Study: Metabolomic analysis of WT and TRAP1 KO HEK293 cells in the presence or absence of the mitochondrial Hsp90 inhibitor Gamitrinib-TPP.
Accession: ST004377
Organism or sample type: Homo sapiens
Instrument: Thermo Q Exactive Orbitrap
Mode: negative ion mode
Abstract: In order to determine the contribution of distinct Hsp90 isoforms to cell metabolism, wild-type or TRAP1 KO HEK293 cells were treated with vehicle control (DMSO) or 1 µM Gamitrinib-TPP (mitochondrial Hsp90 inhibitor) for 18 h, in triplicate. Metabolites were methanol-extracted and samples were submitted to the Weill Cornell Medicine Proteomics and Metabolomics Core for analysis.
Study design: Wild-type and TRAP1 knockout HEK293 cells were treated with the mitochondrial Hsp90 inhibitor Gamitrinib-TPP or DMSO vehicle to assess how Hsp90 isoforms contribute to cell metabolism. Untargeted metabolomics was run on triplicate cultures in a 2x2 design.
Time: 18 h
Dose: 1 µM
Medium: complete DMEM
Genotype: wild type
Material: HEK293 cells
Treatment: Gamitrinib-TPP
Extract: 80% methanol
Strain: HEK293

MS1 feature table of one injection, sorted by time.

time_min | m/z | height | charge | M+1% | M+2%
4.63 | 159.042 | 3.1e4 | - | - | -
4.63 | 145.015 | 2.8e4 | - | - | -
4.65 | 121.944 | 2.8e4 | - | - | -
4.67 | 172.098 | 3.5e4 | - | - | -
4.74 | 142.026 | 5.9e4 | - | - | -
4.76 | 155.010 | 2.8e4 | - | - | -
4.85 | 146.966 | 3.4e5 | - | - | -
4.85 | 141.012 | 5.2e4 | - | - | -
4.88 | 160.044 | 6.2e4 | - | - | -
4.90 | 91.030 | 9.8e4 | - | - | -
4.90 | 147.031 | 5.2e4 | - | - | -
4.90 | 141.022 | 4.9e4 | - | - | -
4.90 | 104.026 | 3.1e4 | - | - | -
4.92 | 163.026 | 3.9e4 | - | - | -
4.94 | 192.067 | 1.2e5 | - | - | -
5.01 | 220.065 | 2.9e4 | - | - | -
5.03 | 128.018 | 2.3e5 | - | - | -
5.03 | 158.082 | 9.4e4 | - | - | -
5.03 | 210.021 | 3.7e4 | - | - | -
5.10 | 104.021 | 7.4e4 | - | - | -
5.10 | 155.010 | 2.9e4 | - | - | -
5.12 | 141.012 | 4.6e4 | - | - | -
5.19 | 126.002 | 1.9e5 | - | - | -
5.19 | 251.995 | 3.8e4 | - | - | -
5.21 | 169.992 | 2.7e5 | - | - | -
5.21 | 241.120 | 4.7e4 | - | - | -
5.28 | 188.093 | 5.1e4 | - | - | -
5.28 | 164.984 | 3.0e4 | - | - | -
5.35 | 141.022 | 4.8e4 | - | - | -
5.35 | 248.013 | 2.7e4 | - | - | -
5.37 | 275.032 | 4.8e4 | - | - | -
5.37 | 249.063 | 2.8e4 | - | - | -
5.39 | 272.058 | 7.3e4 | - | - | -
5.44 | 178.051 | 3.7e5 | - | - | -
5.46 | 155.010 | 2.8e4 | - | - | -
5.50 | 141.011 | 5.5e4 | - | - | -
5.61 | 141.012 | 6.2e4 | - | - | -
5.73 | 248.973 | 4.0e4 | - | - | -
5.77 | 302.948 | 3.7e4 | - | - | -
5.84 | 257.078 | 3.6e4 | - | - | -
5.86 | 146.028 | 1.2e5 | - | - | -
5.86 | 141.022 | 5.8e4 | - | - | -
5.91 | 209.004 | 4.5e4 | - | - | -
5.91 | 176.039 | 4.1e4 | - | - | -
5.91 | 203.002 | 4.1e4 | - | - | -
5.93 | 228.031 | 2.9e4 | - | - | -
5.95 | 155.009 | 2.8e4 | - | - | -
6.02 | 352.947 | 2.8e4 | - | - | -
6.04 | 133.992 | 7.3e4 | - | - | -
6.04 | 220.945 | 6.4e4 | - | - | -
6.04 | 147.066 | 6.0e4 | - | - | -
6.11 | 265.094 | 4.1e4 | - | - | -
6.17 | 141.012 | 6.3e4 | - | - | -
6.20 | 286.974 | 6.7e4 | - | - | -
6.22 | 243.062 | 6.4e4 | - | - | -
6.22 | 177.023 | 2.8e4 | - | - | -
6.31 | 151.061 | 6.6e4 | - | - | -
6.31 | 195.087 | 5.4e4 | - | - | -
6.33 | 305.099 | 6.9e4 | - | - | -
6.33 | 155.033 | 3.1e4 | - | - | -
6.35 | 245.078 | 2.0e5 | 1 | 10 | -
6.35 | 158.119 | 2.9e4 | - | - | -
6.37 | 242.013 | 3.5e4 | - | - | -
6.37 | 172.134 | 2.9e4 | - | - | -
6.39 | 141.023 | 6.4e4 | - | - | -
6.39 | 281.055 | 5.6e4 | - | - | -
6.44 | 144.103 | 4.3e4 | - | - | -
6.48 | 141.012 | 6.1e4 | - | - | -
6.50 | 345.016 | 7.0e4 | - | - | -
6.50 | 400.999 | 3.2e4 | - | - | -
6.50 | 202.029 | 2.9e4 | - | - | -
6.52 | 142.996 | 5.2e4 | - | - | -
6.52 | 338.999 | 2.7e4 | - | - | -
6.55 | 119.039 | 2.9e4 | - | - | -
6.55 | 238.995 | 2.6e4 | - | - | -
6.61 | 463.012 | 3.4e4 | - | - | -
6.61 | 336.899 | 3.2e4 | - | - | -
6.64 | 204.067 | 4.5e4 | - | - | -
6.64 | 368.977 | 3.3e4 | - | - | -
6.68 | 365.032 | 1.0e5 | - | - | -
6.73 | 162.023 | 3.8e5 | - | - | -
6.73 | 114.056 | 1.8e5 | - | - | -
6.73 | 274.037 | 7.3e4 | - | - | -
6.73 | 244.026 | 3.3e4 | - | - | -
6.75 | 194.906 | 7.3e4 | - | - | -
6.75 | 262.955 | 6.6e4 | - | - | -
6.75 | 447.035 | 5.8e4 | - | - | -
6.75 | 277.011 | 4.5e4 | - | - | -
6.77 | 410.988 | 4.1e4 | - | - | -
6.77 | 344.958 | 3.8e4 | - | - | -
6.77 | 269.013 | 3.1e4 | - | - | -
6.77 | 285.026 | 2.8e4 | - | - | -
6.77 | 224.023 | 2.8e4 | - | - | -
6.79 | 143.991 | 1.9e5 | - | - | -
6.79 | 246.981 | 1.9e5 | - | - | -
6.79 | 179.035 | 1.4e5 | 1 | 11 | -
6.79 | 141.012 | 7.5e4 | - | - | -
6.86 | 381.009 | 5.5e4 | - | - | -
6.86 | 128.005 | 2.8e4 | - | - | -
6.90 | 135.045 | 1.1e5 | - | - | -
6.95 | 147.045 | 3.5e5 | - | - | -
6.95 | 110.976 | 6.6e4 | - | - | -
6.97 | 434.042 | 2.8e4 | - | - | -
6.99 | 352.039 | 6.5e4 | - | - | -
6.99 | 164.081 | 6.3e4 | - | - | -
6.99 | 187.109 | 4.0e4 | - | - | -
6.99 | 368.013 | 3.4e4 | - | - | -
6.99 | 338.037 | 3.1e4 | - | - | -
6.99 | 310.029 | 2.7e4 | - | - | -
7.01 | 164.077 | 1.3e5 | - | - | -
7.01 | 404.064 | 5.0e4 | - | - | -
7.01 | 164.059 | 4.1e4 | - | - | -
7.03 | 351.133 | 3.7e5 | 1 | 23 | -
7.03 | 249.049 | 2.4e5 | 1 | 11 | -
7.03 | 222.030 | 2.2e5 | 1 | 12 | 31
7.03 | 260.060 | 1.9e5 | 1 | 13 | -
7.03 | 286.067 | 1.1e5 | - | - | -
7.03 | 410.081 | 1.0e5 | - | - | -
7.03 | 232.059 | 9.9e4 | - | - | -
7.03 | 322.061 | 7.2e4 | - | - | -
7.03 | 368.070 | 7.0e4 | - | - | -
7.03 | 492.084 | 4.3e4 | - | - | -
7.03 | 450.074 | 3.2e4 | - | - | -
7.03 | 314.062 | 3.1e4 | - | - | -
7.03 | 575.150 | 2.7e4 | - | - | -
7.05 | 328.078 | 3.0e5 | 1 | 16 | -
7.05 | 204.064 | 1.9e5 | 1 | 12 | -
7.05 | 306.084 | 1.4e5 | 1 | 18 | -
7.05 | 262.049 | 1.2e5 | 1 | 14 | -
7.05 | 388.087 | 8.8e4 | 1 | 29 | -
7.05 | 433.136 | 8.7e4 | 1 | 26 | -
7.05 | 344.052 | 5.1e4 | - | - | -
7.05 | 470.090 | 4.6e4 | - | - | -
7.05 | 515.139 | 4.0e4 | - | - | -
7.05 | 486.067 | 3.6e4 | - | - | -
7.05 | 493.144 | 3.6e4 | - | - | -
7.05 | 192.067 | 3.1e4 | - | - | -
7.05 | 552.093 | 3.1e4 | - | - | -
7.05 | 176.039 | 2.8e4 | - | - | -
7.07 | 165.069 | 1.3e5 | - | - | -
7.07 | 248.054 | 8.0e4 | - | - | -
7.09 | 247.078 | 1.8e5 | 1 | 11 | -
7.13 | 214.016 | 1.6e5 | - | - | -
7.13 | 135.045 | 1.2e5 | - | - | -
7.13 | 319.073 | 9.8e4 | - | - | -
7.13 | 160.061 | 4.5e4 | - | - | -
7.13 | 189.971 | 3.8e4 | - | - | -
7.16 | 130.051 | 1.4e5 | - | - | -
7.16 | 216.990 | 4.2e4 | - | - | -
7.16 | 235.072 | 3.0e4 | - | - | -
7.18 | 317.148 | 2.0e5 | 1 | 17 | -
7.18 | 130.081 | 1.7e5 | - | - | -
7.18 | 189.034 | 3.6e4 | - | - | -
7.18 | 153.994 | 3.3e4 | - | - | -
7.18 | 141.024 | 2.9e4 | - | - | -
7.18 | 296.019 | 2.9e4 | - | - | -
7.22 | 130.082 | 1.9e5 | - | - | -
7.22 | 105.019 | 1.3e5 | - | - | -
7.22 | 82.954 | 3.4e4 | - | - | -
7.22 | 119.039 | 3.3e4 | - | - | -
7.22 | 425.175 | 3.2e4 | - | - | -
7.24 | 130.091 | 2.8e5 | - | - | -
7.24 | 131.084 | 1.9e5 | - | - | -
7.24 | 130.048 | 1.1e5 | - | - | -
7.24 | 133.050 | 7.4e4 | - | - | -
7.24 | 285.089 | 6.9e4 | - | - | -
7.24 | 130.079 | 5.1e4 | - | - | -
7.24 | 343.172 | 2.6e4 | - | - | -
7.26 | 226.075 | 2.8e5 | - | - | -
7.26 | 228.064 | 1.0e5 | - | - | -
7.26 | 198.075 | 9.7e4 | - | - | -
7.26 | 214.070 | 5.1e4 | - | - | -
7.26 | 365.167 | 5.0e4 | - | - | -
7.26 | 219.087 | 3.9e4 | - | - | -
7.26 | 202.109 | 3.3e4 | - | - | -
7.28 | 170.080 | 1.6e5 | - | - | -
7.28 | 252.083 | 8.6e4 | - | - | -
7.28 | 142.026 | 5.0e4 | - | - | -
7.28 | 155.035 | 2.9e4 | - | - | -
7.30 | 283.164 | 3.2e5 | - | - | -
7.30 | 129.019 | 1.1e5 | - | - | -
7.30 | 334.086 | 6.3e4 | - | - | -
7.30 | 274.097 | 3.0e4 | - | - | -
7.30 | 159.031 | 2.7e4 | - | - | -
7.32 | 130.125 | 1.0e5 | - | - | -
7.32 | 288.077 | 8.8e4 | - | - | -
7.32 | 158.082 | 8.6e4 | - | - | -
7.32 | 371.180 | 6.4e4 | - | - | -
7.32 | 158.119 | 5.8e4 | - | - | -
7.32 | 273.101 | 3.8e4 | - | - | -
7.34 | 254.080 | 3.1e5 | - | - | -
7.34 | 130.051 | 2.3e5 | - | - | -
7.34 | 437.214 | 1.6e5 | 1 | 17 | -
7.34 | 322.077 | 1.0e5 | - | - | -
7.34 | 256.077 | 9.0e4 | - | - | -
7.34 | 146.082 | 7.1e4 | - | - | -
7.34 | 392.070 | 2.9e4 | - | - | -
7.34 | 244.100 | 2.8e4 | - | - | -
7.36 | 267.074 | 2.3e5 | 1 | 13 | -
7.36 | 276.062 | 4.4e4 | - | - | -
7.36 | 219.101 | 4.4e4 | - | - | -
7.36 | 464.113 | 4.3e4 | - | - | -
7.36 | 240.085 | 3.3e4 | - | - | -
7.36 | 184.098 | 3.3e4 | - | - | -
7.36 | 404.092 | 2.9e4 | - | - | -
7.38 | 382.110 | 1.5e5 | 1 | 14 | -
7.38 | 128.072 | 6.4e4 | - | - | -
7.38 | 303.081 | 3.9e4 | - | - | -
7.40 | 322.088 | 3.7e4 | - | - | -
7.40 | 316.080 | 3.6e4 | - | - | -
7.40 | 398.084 | 3.5e4 | - | - | -
7.42 | 382.097 | 2.7e4 | - | - | -
7.44 | 176.093 | 8.3e4 | - | - | -
7.46 | 207.078 | 3.1e4 | - | - | -
7.49 | 163.026 | 2.9e4 | - | - | -
7.51 | 196.073 | 8.1e4 | - | - | -
7.51 | 212.054 | 6.7e4 | - | - | -
7.51 | 147.066 | 6.5e4 | - | - | -
7.53 | 336.964 | 3.8e4 | - | - | -
7.53 | 463.012 | 2.9e4 | - | - | -
7.55 | 124.004 | 1.0e5 | - | - | -
7.55 | 141.024 | 3.2e4 | - | - | -
7.55 | 276.932 | 2.9e4 | - | - | -
7.57 | 148.008 | 1.1e5 | - | - | -
7.57 | 283.128 | 3.1e4 | - | - | -
7.57 | 185.057 | 2.9e4 | - | - | -
7.59 | 452.082 | 5.1e4 | - | - | -
7.59 | 280.078 | 2.7e4 | - | - | -
7.61 | 130.091 | 2.5e5 | - | - | -
7.61 | 272.099 | 2.1e5 | - | - | -
7.61 | 135.045 | 1.3e5 | - | - | -
7.61 | 130.094 | 1.3e5 | - | - | -
7.61 | 130.048 | 1.0e5 | - | - | -
7.61 | 370.080 | 7.4e4 | - | - | -
7.61 | 334.086 | 6.3e4 | - | - | -
7.61 | 130.097 | 4.8e4 | - | - | -
7.61 | 162.042 | 3.1e4 | - | - | -
7.63 | 188.046 | 2.2e5 | - | - | -
7.63 | 376.097 | 9.9e4 | - | - | -
7.63 | 121.051 | 8.6e4 | - | - | -
7.63 | 518.108 | 5.3e4 | - | - | -
7.63 | 310.068 | 3.8e4 | - | - | -
7.63 | 416.089 | 3.4e4 | - | - | -
7.63 | 425.176 | 3.2e4 | - | - | -
7.63 | 400.058 | 3.0e4 | - | - | -
7.65 | 294.094 | 3.0e5 | 1 | 11 | -
7.65 | 130.082 | 2.9e5 | - | - | -
7.65 | 130.083 | 2.6e5 | - | - | -
7.65 | 215.065 | 1.9e5 | - | - | -
7.65 | 354.102 | 1.4e5 | - | - | -
7.65 | 252.083 | 8.3e4 | - | - | -
7.65 | 130.127 | 7.9e4 | - | - | -
7.65 | 190.043 | 7.5e4 | - | - | -
7.65 | 169.062 | 7.0e4 | - | - | -
7.65 | 458.100 | 4.6e4 | - | - | -
7.65 | 365.167 | 4.3e4 | - | - | -
7.65 | 318.055 | 4.2e4 | - | - | -
7.65 | 274.097 | 2.9e4 | - | - | -
7.65 | 190.018 | 2.9e4 | - | - | -
7.67 | 181.072 | 2.7e5 | 1 | 8 | -
7.67 | 144.067 | 2.0e5 | - | - | -
7.67 | 436.105 | 9.2e4 | - | - | -
7.67 | 141.012 | 7.6e4 | - | - | -
7.67 | 216.088 | 5.9e4 | - | - | -
7.67 | 130.099 | 3.8e4 | - | - | -
7.71 | 190.072 | 2.2e5 | 1 | 9 | -
7.71 | 130.126 | 6.2e4 | - | - | -
7.71 | 304.053 | 4.7e4 | - | - | -
7.71 | 270.935 | 2.8e4 | - | - | -
7.74 | 534.085 | 3.8e4 | - | - | -
7.76 | 172.062 | 5.9e4 | - | - | -
7.76 | 278.987 | 3.5e4 | - | - | -
7.76 | 231.045 | 3.3e4 | - | - | -
7.78 | 410.988 | 3.1e4 | - | - | -
7.78 | 155.010 | 3.0e4 | - | - | -
7.78 | 302.948 | 2.8e4 | - | - | -
7.78 | 469.029 | 2.8e4 | - | - | -
7.78 | 269.013 | 2.7e4 | - | - | -
7.80 | 141.030 | 1.4e5 | - | - | -
7.80 | 299.006 | 1.3e5 | - | - | -
7.80 | 94.990 | 1.0e5 | - | - | -
7.80 | 178.018 | 5.4e4 | - | - | -
7.80 | 368.977 | 3.0e4 | - | - | -
7.80 | 119.040 | 2.9e4 | - | - | -
7.80 | 196.029 | 2.9e4 | - | - | -
7.82 | 141.023 | 7.4e4 | - | - | -
7.82 | 463.012 | 4.5e4 | - | - | -
7.84 | 283.029 | 2.5e5 | 1 | 16 | 14
7.84 | 408.128 | 4.6e4 | - | - | -
7.84 | 238.995 | 3.3e4 | - | - | -
7.87 | 365.032 | 1.1e5 | 1 | 19 | -
7.87 | 447.035 | 7.3e4 | - | - | -
7.87 | 142.996 | 3.5e4 | - | - | -
7.87 | 224.023 | 3.0e4 | - | - | -
7.87 | 206.082 | 2.8e4 | - | - | -
7.89 | 400.998 | 2.6e4 | - | - | -
7.91 | 261.041 | 3.3e4 | - | - | -
7.91 | 301.060 | 3.2e4 | - | - | -
7.91 | 133.052 | 2.8e4 | - | - | -
7.93 | 285.086 | 2.7e5 | 1 | 15 | -
7.93 | 307.068 | 5.0e4 | - | - | -
7.93 | 389.071 | 3.2e4 | - | - | -
7.93 | 150.023 | 2.9e4 | - | - | -
7.95 | 367.089 | 8.5e4 | - | - | -
7.95 | 194.906 | 8.2e4 | - | - | -
7.95 | 170.997 | 5.0e4 | - | - | -
7.95 | 225.065 | 2.7e4 | - | - | -
7.97 | 299.071 | 3.9e4 | - | - | -
7.97 | 219.078 | 3.8e4 | - | - | -
8.00 | 141.030 | 1.5e5 | - | - | -
8.00 | 188.036 | 1.1e5 | - | - | -
8.00 | 172.098 | 9.8e4 | - | - | -
8.00 | 290.056 | 6.1e4 | - | - | -
8.00 | 372.059 | 4.4e4 | - | - | -
8.00 | 164.035 | 4.3e4 | - | - | -
8.00 | 352.043 | 4.0e4 | - | - | -
8.00 | 374.116 | 3.8e4 | - | - | -
8.00 | 388.036 | 2.7e4 | - | - | -
8.02 | 244.032 | 7.7e4 | - | - | -
8.02 | 100.040 | 6.1e4 | - | - | -
8.02 | 315.096 | 4.9e4 | - | - | -
8.02 | 454.062 | 3.7e4 | - | - | -
8.02 | 125.000 | 3.2e4 | - | - | -
8.04 | 319.077 | 2.5e5 | 1 | 10 | 8
8.04 | 312.050 | 1.2e5 | - | - | -
8.04 | 149.043 | 4.7e4 | - | - | -
8.04 | 270.040 | 3.6e4 | - | - | -
8.04 | 114.024 | 3.5e4 | - | - | -
8.04 | 552.040 | 2.8e4 | - | - | -
8.06 | 233.021 | 1.9e5 | - | - | -
8.06 | 89.019 | 9.8e4 | - | - | -
8.06 | 269.979 | 8.9e4 | - | - | -
8.06 | 322.009 | 7.8e4 | - | - | -
8.06 | 192.034 | 6.3e4 | - | - | -
8.06 | 232.026 | 5.6e4 | - | - | -
8.06 | 242.065 | 4.0e4 | - | - | -
8.06 | 246.021 | 3.9e4 | - | - | -
8.06 | 476.056 | 3.4e4 | - | - | -
8.08 | 270.976 | 3.1e5 | - | - | -
8.08 | 206.002 | 1.7e5 | - | - | -
8.08 | 124.004 | 1.0e5 | - | - | -
8.08 | 374.143 | 6.1e4 | - | - | -
8.08 | 290.983 | 5.3e4 | - | - | -
8.08 | 216.031 | 4.9e4 | - | - | -
8.08 | 233.034 | 3.4e4 | - | - | -
8.08 | 192.002 | 3.2e4 | - | - | -
8.08 | 155.010 | 2.9e4 | - | - | -
8.08 | 149.041 | 2.7e4 | - | - | -
8.08 | 215.129 | 2.6e4 | - | - | -
8.10 | 89.046 | 2.9e5 | - | - | -
8.10 | 260.057 | 2.3e5 | - | - | -
8.10 | 287.990 | 1.8e5 | - | - | -
8.10 | 208.935 | 1.4e5 | - | - | -
8.10 | 217.012 | 1.0e5 | - | - | -
8.10 | 277.024 | 8.4e4 | - | - | -
8.10 | 329.017 | 5.9e4 | - | - | -
8.10 | 207.999 | 5.7e4 | - | - | -
8.10 | 271.975 | 4.3e4 | - | - | -
8.10 | 425.053 | 3.5e4 | - | - | -
8.10 | 147.030 | 3.3e4 | - | - | -
8.12 | 179.056 | 2.1e5 | - | - | -
8.12 | 133.031 | 9.1e4 | - | - | -
8.12 | 343.050 | 8.8e4 | 1 | 13 | -
8.12 | 211.020 | 7.6e4 | - | - | -
8.12 | 394.053 | 6.5e4 | - | - | -
8.12 | 211.009 | 6.4e4 | - | - | -
8.12 | 389.038 | 3.2e4 | - | - | -
8.12 | 275.013 | 2.7e4 | - | - | -
8.14 | 129.017 | 2.1e5 | - | - | -
8.14 | 261.047 | 1.6e5 | 1 | 17 | -
8.14 | 192.998 | 9.4e4 | - | - | -
8.14 | 71.014 | 7.5e4 | - | - | -
8.14 | 373.060 | 6.0e4 | - | - | -
8.14 | 126.998 | 4.0e4 | - | - | -
8.14 | 172.016 | 3.6e4 | - | - | -
8.16 | 115.021 | 2.5e5 | - | - | -
8.16 | 247.014 | 2.0e5 | - | - | -
8.16 | 253.031 | 1.6e5 | - | - | -
8.16 | 283.041 | 1.3e5 | - | - | -
8.16 | 289.985 | 9.4e4 | - | - | -
8.16 | 125.001 | 8.8e4 | - | - | -
8.16 | 114.024 | 7.7e4 | - | - | -
8.16 | 313.052 | 7.6e4 | - | - | -
8.16 | 185.012 | 7.5e4 | - | - | -
8.16 | 241.031 | 6.7e4 | - | - | -
8.16 | 262.990 | 5.1e4 | - | - | -
8.16 | 148.980 | 4.5e4 | - | - | -
8.16 | 148.015 | 3.9e4 | - | - | -
8.19 | 231.036 | 2.8e5 | - | - | -
8.19 | 221.012 | 1.9e5 | - | - | -
8.19 | 94.972 | 1.6e5 | - | - | -
8.19 | 157.012 | 1.6e5 | - | - | -
8.19 | 146.983 | 1.3e5 | - | - | -
8.19 | 189.046 | 1.2e5 | - | - | -
8.19 | 187.033 | 6.3e4 | - | - | -
8.19 | 335.034 | 6.3e4 | - | - | -
8.19 | 291.057 | 5.6e4 | - | - | -
8.19 | 359.027 | 4.8e4 | - | - | -
8.19 | 293.023 | 4.4e4 | - | - | -
8.21 | 171.015 | 8.5e4 | - | - | -
